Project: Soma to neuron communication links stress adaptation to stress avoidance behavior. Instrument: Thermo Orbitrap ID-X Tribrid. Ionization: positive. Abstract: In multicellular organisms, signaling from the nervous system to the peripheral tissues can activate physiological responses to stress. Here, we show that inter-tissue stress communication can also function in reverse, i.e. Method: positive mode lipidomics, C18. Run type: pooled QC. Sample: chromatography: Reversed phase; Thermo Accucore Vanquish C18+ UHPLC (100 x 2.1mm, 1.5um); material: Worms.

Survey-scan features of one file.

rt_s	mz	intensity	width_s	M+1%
590	776.5910	2.0e5	9	46
593	460.2905	1.5e5	23	-
594	854.5665	1.7e6	12	51
594	890.6379	1.0e6	14	53
594	814.5357	6.9e5	9	47
594	850.6066	6.6e5	9	50
594	837.6117	2.8e5	9	-
594	553.8950	2.3e5	9	76
594	1106.7828	1.7e5	9	48
594	879.6597	1.5e5	8	-
596	698.4991	6.5e5	9	50
596	726.5303	4.8e5	9	53
596	404.2643	2.7e5	81	23
596	739.5269	2.6e5	6	-
596	334.2224	2.2e5	37	-
596	828.6219	1.5e5	8	-
597	436.3421	4.7e5	24	-
597	350.2173	2.9e5	30	-
597	448.2905	2.6e5	27	25
597	408.2592	2.3e5	26	-
597	742.5385	2.1e5	14	46
597	360.2381	2.0e5	61	-
597	348.2381	1.9e5	23	-
597	388.2694	1.9e5	29	-
597	392.2644	1.8e5	24	-
599	688.4912	5.0e5	9	-
599	790.5380	3.9e5	11	49
599	406.2436	3.5e5	26	-
599	390.2487	3.3e5	33	-
599	364.2330	3.2e5	50	-
599	420.2593	2.6e5	59	-
599	288.2533	2.4e5	64	-
599	413.2662	2.2e5	20	24
599	374.2538	1.8e5	24	-
599	432.2956	1.8e5	29	-
599	295.1904	1.7e5	64	-
599	352.2330	1.7e5	23	-
599	300.1806	1.7e5	29	-
600	726.5071	1.6e6	12	41
600	640.5878	2.9e5	9	47
600	752.5221	2.5e5	12	-
600	858.6006	1.7e5	9	72
602	703.5749	9.9e5	9	41
602	778.5365	3.6e5	14	48
602	1470.0535	1.5e5	9	90
603	802.6064	1.1e6	9	49
603	1488.1003	1.1e6	8	85
603	1482.0535	9.4e5	8	84
603	767.5360	6.7e5	17	-
603	1476.0070	4.7e5	8	85
603	760.4884	3.5e5	9	58
603	814.6074	2.6e5	12	54
603	1494.0535	2.1e5	8	105
603	255.1228	1.6e5	55	-
605	841.5698	3.9e5	8	62
605	707.5424	2.3e5	11	-
606	730.5382	7.6e5	11	47
606	782.5218	4.5e5	9	40
608	840.6220	1.5e6	12	57
608	604.3699	4.5e5	11	51
608	587.3436	2.5e5	12	44
610	786.5038	4.9e5	12	49
610	427.2513	4.7e5	9	22
611	735.6010	4.5e5	9	47
611	759.5727	3.8e5	9	33
611	794.5304	2.3e5	11	-
613	794.6174	4.6e5	9	-
614	881.6742	1.7e5	11	57
617	828.6223	6.7e5	12	58
617	683.4643	1.8e5	9	51
617	880.5901	1.7e5	9	53
619	792.5517	1.1e6	12	48
620	752.5225	1.3e6	12	51
622	664.4915	8.3e5	9	43
622	714.5070	7.8e5	11	45
622	1472.0690	1.9e5	9	101
623	808.6245	4.7e5	12	53
623	858.5996	2.4e5	14	57
625	726.5075	5.1e5	9	37
625	733.5856	4.9e5	9	44
625	846.5402	2.2e5	12	65
625	1006.7666	1.7e5	11	65
625	503.8872	1.6e5	9	48
626	740.5228	1.3e6	18	48
626	808.6343	7.5e5	11	43
626	808.5463	7.0e5	11	43
626	819.5743	4.1e5	15	81
626	895.6903	2.4e5	11	59
626	808.6630	1.8e5	8	-
626	1223.3646	1.5e5	6	112
626	925.6998	1.4e5	18	66
628	706.5384	7.7e5	9	51
628	851.6345	4.2e5	8	-
628	1484.0687	3.4e5	8	86
628	808.5223	2.5e5	24	51
628	831.0685	1.7e5	8	-
629	730.5380	3.9e5	9	52
629	746.6512	2.8e5	9	52
631	768.5542	8.8e5	9	48
631	421.4405	2.5e5	8	-
631	439.4510	1.8e5	8	-
632	857.6751	2.1e5	14	65
632	1446.0534	1.9e5	8	105
634	770.6152	1.0e6	11	35
634	790.5382	7.5e5	11	59
634	816.5517	5.5e5	14	46
634	755.5393	4.8e5	17	-
634	805.5726	2.7e5	8	-
634	732.5967	2.0e5	12	39
634	771.5125	1.7e5	12	-
634	762.5529	1.7e5	6	85
634	810.5269	1.4e5	30	-
635	1464.1009	5.6e5	9	83
635	871.6889	1.6e5	12	67
635	1166.3415	1.5e5	8	93
637	770.5328	8.8e5	6	-
637	782.0602	3.1e5	11	-
637	732.5107	2.2e5	12	38
637	770.6419	1.8e5	12	-
637	732.5192	1.7e5	9	50
637	770.4963	1.7e5	9	-
638	770.5090	3.6e5	12	-
638	852.6217	3.5e5	15	56
638	1470.1928	3.4e5	8	75
638	690.5072	3.2e5	9	33
640	737.6408	1.2e6	9	-
640	760.6285	8.1e5	11	41
640	790.6070	5.3e5	18	51
640	904.5899	1.8e5	8	60
641	1484.0692	2.7e5	11	105
643	756.5551	4.2e5	9	48
643	736.4888	1.7e5	8	-
643	290.1963	1.5e5	21	-
644	436.3422	4.7e5	21	28
644	739.5982	3.4e5	9	56
644	1472.0703	2.7e5	11	106
644	334.2225	2.6e5	21	-
644	448.2906	2.2e5	23	-
644	392.2645	1.7e5	24	-
644	464.2854	1.7e5	49	-
644	434.2749	1.6e5	20	-
646	1490.1160	3.5e5	8	88
646	664.4916	2.1e5	9	31
647	1498.0859	3.1e5	8	90
647	758.6052	2.8e5	9	39
647	762.5048	2.0e5	12	44
647	446.2750	1.5e5	21	-
647	1460.0700	1.5e5	8	76
647	352.2331	1.5e5	23	-
649	816.6227	1.6e6	11	49
649	1492.0384	2.4e5	9	82
650	892.6538	5.9e5	9	62
650	856.5825	5.3e5	12	54
652	720.5543	4.7e5	12	53
654	792.5922	6.3e5	9	44
654	774.5043	6.3e5	9	40
654	854.6381	2.7e5	12	-
655	413.2663	2.3e5	20	33
657	728.5228	1.0e6	12	44
657	641.3032	5.1e5	8	25
657	804.5520	2.9e5	9	60
657	1006.7670	2.6e5	8	67
657	840.6229	2.6e5	9	42
658	866.6382	1.6e6	9	55
658	654.5096	9.3e5	8	45
658	751.6197	5.5e5	8	50
658	631.4969	3.8e5	8	49
658	808.5463	3.3e5	11	43
658	808.5349	3.1e5	9	50
658	687.5597	2.0e5	8	33
658	644.4922	1.9e5	8	41
660	756.5540	1.1e6	11	56
660	673.5429	3.0e5	11	59
660	1235.3648	1.8e5	9	106
661	825.5751	3.1e5	12	68
663	820.5338	7.5e5	12	-
663	820.6257	7.2e5	14	-
663	718.5378	3.0e5	17	41
663	820.5187	2.9e5	11	58
663	1241.3645	2.5e5	9	154
663	820.5050	1.5e5	12	-
664	907.6897	2.9e5	12	72
664	937.6978	2.0e5	11	54
666	820.5449	1.1e6	11	-
666	832.0768	4.8e5	9	-
666	921.7041	2.0e5	11	74
667	858.5385	2.3e5	12	-
670	664.4916	5.2e5	8	33
670	408.2592	1.9e5	9	-
672	796.5360	2.7e5	11	42
673	854.6379	1.4e6	9	48
673	780.5514	1.2e6	11	46
673	816.6224	7.7e5	9	55
673	744.5544	4.3e5	12	44
673	793.5721	2.8e5	9	-
673	758.5333	1.5e5	8	-
675	748.5284	3.4e5	9	52
675	1486.0848	3.1e5	11	107
675	774.5033	2.1e5	9	49
675	1448.0697	2.0e5	9	70
